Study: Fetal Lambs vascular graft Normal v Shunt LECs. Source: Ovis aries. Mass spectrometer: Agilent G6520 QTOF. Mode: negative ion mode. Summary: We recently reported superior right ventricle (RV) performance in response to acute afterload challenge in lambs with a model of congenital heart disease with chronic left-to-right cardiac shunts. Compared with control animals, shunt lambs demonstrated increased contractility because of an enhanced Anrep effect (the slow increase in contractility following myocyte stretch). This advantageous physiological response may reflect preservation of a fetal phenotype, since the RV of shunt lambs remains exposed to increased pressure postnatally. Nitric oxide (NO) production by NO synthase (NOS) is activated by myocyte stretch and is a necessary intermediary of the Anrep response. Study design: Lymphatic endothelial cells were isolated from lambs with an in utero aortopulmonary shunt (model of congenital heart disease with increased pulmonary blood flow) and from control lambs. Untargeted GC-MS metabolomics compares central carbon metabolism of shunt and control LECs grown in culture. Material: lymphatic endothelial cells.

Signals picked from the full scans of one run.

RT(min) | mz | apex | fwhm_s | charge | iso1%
19.10 | 246.947 | 1.6e3 | 10 | - | -
19.10 | 176.977 | 1.1e3 | 6 | - | -
19.10 | 382.900 | 9.5e2 | 13 | - | -
19.13 | 192.881 | 1.5e3 | 25 | - | -
19.13 | 136.939 | 1.3e3 | 10 | - | -
19.13 | 401.905 | 1.1e3 | 8 | - | -
19.13 | 496.887 | 8.8e2 | 13 | - | -
19.15 | 410.849 | 1.1e3 | 17 | - | -
19.15 | 136.870 | 9.7e2 | 14 | - | -
19.15 | 286.908 | 8.2e2 | 12 | - | -
19.16 | 478.881 | 1.2e3 | 10 | - | -
19.16 | 434.871 | 1.1e3 | 9 | - | -
19.16 | 498.880 | 8.4e2 | 6 | - | -
19.23 | 336.895 | 1.7e3 | 28 | - | -
19.23 | 171.138 | 1.4e3 | 71 | - | -
19.23 | 282.252 | 1.4e3 | 10 | - | -
19.23 | 161.005 | 1.1e3 | 13 | - | -
19.23 | 208.070 | 8.3e2 | 19 | - | -
19.28 | 440.854 | 1.0e3 | 42 | - | -
19.28 | 233.040 | 8.9e2 | 11 | - | -
19.28 | 199.170 | 8.7e2 | 20 | - | -
19.30 | 166.022 | 1.8e3 | 49 | - | -
19.31 | 236.996 | 9.8e2 | 8 | - | -
19.31 | 978.977 | 8.8e2 | 112 | - | -
19.33 | 193.026 | 1.6e3 | 5 | - | -
19.35 | 198.957 | 8.3e2 | 11 | - | -
19.35 | 284.268 | 8.1e2 | 42 | - | -
19.36 | 196.881 | 9.7e2 | 17 | - | -
19.36 | 188.939 | 8.7e2 | 7 | - | -
19.40 | 581.367 | 8.6e2 | 62 | - | -
19.41 | 422.843 | 9.1e2 | 42 | - | -
19.41 | 250.021 | 9.0e2 | 7 | - | -
19.43 | 220.925 | 8.7e2 | 18 | - | -
19.43 | 370.868 | 8.2e2 | 43 | - | -
19.43 | 396.221 | 8.2e2 | 8 | - | -
19.45 | 173.957 | 1.5e3 | 31 | - | -
19.46 | 156.946 | 1.3e3 | 25 | - | -
19.46 | 310.901 | 1.1e3 | 27 | - | -
19.46 | 209.005 | 9.5e2 | 9 | - | -
19.48 | 174.955 | 1.6e3 | 32 | - | -
19.48 | 410.854 | 1.2e3 | 31 | - | -
19.50 | 194.935 | 1.6e3 | 55 | - | -
19.50 | 155.946 | 1.3e3 | 47 | - | -
19.50 | 251.016 | 8.3e2 | 24 | - | -
19.51 | 412.831 | 1.5e3 | 33 | - | -
19.51 | 276.947 | 1.2e3 | 56 | - | -
19.51 | 233.926 | 9.8e2 | 7 | - | -
19.51 | 227.201 | 9.7e2 | 71 | - | -
19.51 | 291.199 | 8.3e2 | 75 | - | -
19.51 | 434.864 | 8.2e2 | 12 | - | -
19.53 | 352.855 | 1.6e3 | 25 | - | -
19.53 | 325.184 | 1.0e3 | 36 | - | -
19.55 | 475.841 | 1.2e3 | 25 | - | -
19.55 | 134.964 | 1.1e3 | 26 | - | -
19.56 | 476.839 | 1.2e3 | 39 | 1 | 32
19.56 | 138.940 | 9.5e2 | 25 | - | -
19.58 | 436.861 | 1.2e3 | 7 | - | -
19.58 | 243.968 | 8.8e2 | 45 | - | -
19.58 | 222.028 | 8.6e2 | 6 | - | -
19.58 | 226.946 | 8.5e2 | 6 | - | -
19.60 | 300.993 | 1.0e3 | 69 | - | -
19.60 | 265.145 | 1.0e3 | 17 | - | -
19.61 | 252.908 | 1.5e3 | 11 | - | -
19.61 | 453.002 | 1.5e3 | 10 | - | -
19.61 | 159.014 | 8.6e2 | 21 | - | -
19.63 | 885.038 | 1.5e3 | 9 | - | -
19.63 | 170.833 | 1.5e3 | 104 | - | -
19.63 | 414.808 | 1.2e3 | 10 | - | -
19.63 | 456.829 | 1.1e3 | 34 | 1 | 36
19.63 | 907.019 | 9.1e2 | 8 | - | -
19.65 | 541.973 | 1.4e3 | 14 | - | -
19.65 | 424.006 | 1.4e3 | 18 | - | -
19.66 | 234.914 | 1.2e3 | 5 | - | -
19.66 | 278.941 | 1.1e3 | 21 | - | -
19.66 | 216.924 | 9.3e2 | 88 | - | -
19.66 | 498.875 | 8.8e2 | 34 | - | -
19.66 | 396.216 | 8.7e2 | 23 | - | -
19.68 | 158.925 | 1.7e3 | 28 | - | -
19.68 | 1176.231 | 8.5e2 | 184 | - | -
19.68 | 263.992 | 8.3e2 | 24 | - | -
19.70 | 196.878 | 1.6e3 | 27 | - | -
19.71 | 264.033 | 8.4e2 | 13 | - | -
19.71 | 136.871 | 8.2e2 | 37 | - | -
19.73 | 850.124 | 1.3e3 | 19 | - | -
19.73 | 782.003 | 1.0e3 | 11 | 1 | 63
19.73 | 424.837 | 9.6e2 | 66 | - | -
19.73 | 416.805 | 9.4e2 | 44 | - | -
19.73 | 161.006 | 9.2e2 | 23 | - | -
19.75 | 256.897 | 1.7e3 | 71 | - | -
19.75 | 422.844 | 1.1e3 | 17 | - | -
19.75 | 134.962 | 1.0e3 | 10 | - | -
19.75 | 782.015 | 9.6e2 | 6 | - | -
19.75 | 416.816 | 8.5e2 | 12 | - | -
19.76 | 254.899 | 1.8e3 | 19 | - | -
19.76 | 184.984 | 1.5e3 | 25 | - | -
19.76 | 503.968 | 9.0e2 | 7 | - | -
19.76 | 250.021 | 8.9e2 | 15 | - | -
19.78 | 410.855 | 1.4e3 | 10 | - | -
19.78 | 199.170 | 1.1e3 | 124 | - | -
19.78 | 166.976 | 1.1e3 | 13 | - | -
19.78 | 424.560 | 1.0e3 | 18 | - | -
19.80 | 458.916 | 1.6e3 | 12 | - | -
19.80 | 438.944 | 1.0e3 | 12 | - | -
19.80 | 581.940 | 9.5e2 | 21 | - | -
19.80 | 280.940 | 8.4e2 | 29 | - | -
19.80 | 284.266 | 8.3e2 | 27 | - | -
19.81 | 441.469 | 1.5e3 | 9 | - | -
19.81 | 395.865 | 1.1e3 | 26 | - | -
19.81 | 532.965 | 1.1e3 | 11 | 2 | 37
19.81 | 96.970 | 1.0e3 | 9 | - | -
19.81 | 271.970 | 9.3e2 | 5 | - | -
19.81 | 305.217 | 9.3e2 | 90 | - | -
19.81 | 566.933 | 9.0e2 | 13 | - | -
19.81 | 559.934 | 8.4e2 | 17 | - | -
19.81 | 241.216 | 8.1e2 | 72 | - | -
19.83 | 352.857 | 1.4e3 | 10 | - | -
19.83 | 376.940 | 1.1e3 | 9 | - | -
19.83 | 250.018 | 8.1e2 | 13 | - | -
19.85 | 412.832 | 1.4e3 | 14 | - | -
19.85 | 1031.980 | 1.3e3 | 147 | - | -
19.85 | 397.862 | 1.1e3 | 28 | - | -
19.85 | 176.973 | 1.1e3 | 6 | - | -
19.85 | 456.833 | 8.9e2 | 21 | - | -
19.86 | 252.904 | 1.3e3 | 8 | - | -
19.86 | 300.997 | 9.1e2 | 9 | - | -
19.88 | 265.148 | 9.3e2 | 30 | - | -
19.88 | 280.235 | 8.4e2 | 111 | - | -
19.90 | 171.138 | 1.3e3 | 28 | - | -
19.90 | 159.012 | 8.6e2 | 9 | - | -
19.91 | 194.887 | 1.8e3 | 16 | - | -
19.91 | 415.050 | 1.7e3 | 6 | - | -
19.91 | 193.023 | 1.7e3 | 12 | - | -
19.91 | 687.023 | 1.1e3 | 11 | 2 | 68
19.91 | 116.072 | 8.1e2 | 60 | - | -
19.93 | 134.964 | 1.2e3 | 22 | - | -
19.93 | 820.103 | 1.1e3 | 8 | - | -
19.93 | 234.916 | 9.7e2 | 7 | - | -
19.93 | 218.927 | 9.0e2 | 46 | - | -
19.93 | 222.028 | 8.9e2 | 11 | - | -
19.93 | 834.073 | 8.3e2 | 12 | - | -
19.95 | 399.097 | 1.7e3 | 12 | - | -
19.95 | 426.021 | 1.6e3 | 39 | 1 | 29
19.95 | 408.016 | 1.6e3 | 14 | - | -
19.95 | 252.908 | 1.3e3 | 11 | - | -
19.95 | 830.590 | 1.2e3 | 11 | 1 | 48
19.95 | 315.022 | 1.1e3 | 13 | - | -
19.95 | 422.531 | 9.9e2 | 14 | - | -
19.96 | 393.536 | 1.6e3 | 12 | 1 | 33
19.96 | 461.051 | 1.6e3 | 11 | - | -
19.96 | 407.547 | 1.4e3 | 13 | - | -
19.96 | 473.523 | 1.1e3 | 9 | - | -
19.96 | 78.959 | 1.0e3 | 12 | - | -
19.96 | 868.051 | 8.4e2 | 13 | - | -
19.98 | 346.056 | 1.2e3 | 16 | - | -
19.98 | 405.557 | 9.2e2 | 9 | - | -
19.98 | 910.044 | 8.3e2 | 11 | 1 | 48
20.00 | 472.526 | 1.6e3 | 12 | 2 | 49
20.00 | 453.533 | 1.3e3 | 11 | 2 | 55
20.00 | 511.520 | 1.2e3 | 8 | - | -
20.00 | 440.862 | 1.2e3 | 9 | - | -
20.00 | 256.234 | 1.1e3 | 17 | - | -
20.00 | 272.955 | 1.0e3 | 15 | - | -
20.00 | 264.036 | 9.9e2 | 7 | - | -
20.01 | 381.088 | 1.3e3 | 11 | - | -
20.01 | 210.999 | 8.9e2 | 13 | - | -
20.05 | 665.039 | 8.8e2 | 7 | - | -
20.06 | 814.076 | 1.2e3 | 10 | - | -
20.06 | 278.944 | 1.2e3 | 13 | - | -
20.08 | 256.236 | 1.3e3 | 68 | - | -
20.08 | 410.850 | 1.2e3 | 34 | - | -
20.08 | 184.986 | 1.1e3 | 11 | - | -
20.08 | 265.035 | 9.6e2 | 45 | - | -
20.11 | 433.289 | 1.8e3 | 10 | - | -
20.11 | 412.833 | 1.6e3 | 9 | - | -
20.11 | 760.077 | 1.5e3 | 13 | 1 | 36
20.11 | 191.016 | 1.4e3 | 16 | - | -
20.11 | 197.037 | 1.3e3 | 16 | - | -
20.11 | 398.538 | 9.5e2 | 14 | - | -
20.11 | 122.970 | 8.3e2 | 6 | - | -
20.13 | 254.905 | 1.3e3 | 8 | - | -
20.13 | 216.922 | 1.1e3 | 5 | - | -
20.13 | 222.027 | 1.1e3 | 60 | - | -
20.15 | 325.182 | 1.2e3 | 29 | - | -
20.16 | 276.945 | 1.3e3 | 58 | - | -
20.16 | 758.059 | 8.9e2 | 13 | - | -
20.16 | 280.941 | 8.4e2 | 6 | - | -
20.18 | 807.991 | 1.2e3 | 39 | - | -
20.20 | 407.276 | 1.4e3 | 15 | - | -
20.20 | 196.879 | 1.3e3 | 22 | - | -
20.20 | 395.863 | 1.3e3 | 9 | - | -
20.21 | 767.099 | 1.2e3 | 8 | 1 | 48
20.21 | 294.889 | 8.9e2 | 22 | - | -
20.23 | 192.882 | 1.7e3 | 58 | - | -
20.23 | 440.857 | 1.2e3 | 30 | - | -
20.23 | 434.871 | 1.1e3 | 15 | - | -
20.25 | 496.877 | 8.1e2 | 23 | - | -
20.30 | 134.966 | 1.3e3 | 20 | - | -
20.30 | 252.904 | 1.2e3 | 23 | - | -
20.30 | 407.279 | 1.1e3 | 86 | - | -
20.30 | 280.938 | 9.8e2 | 6 | - | -
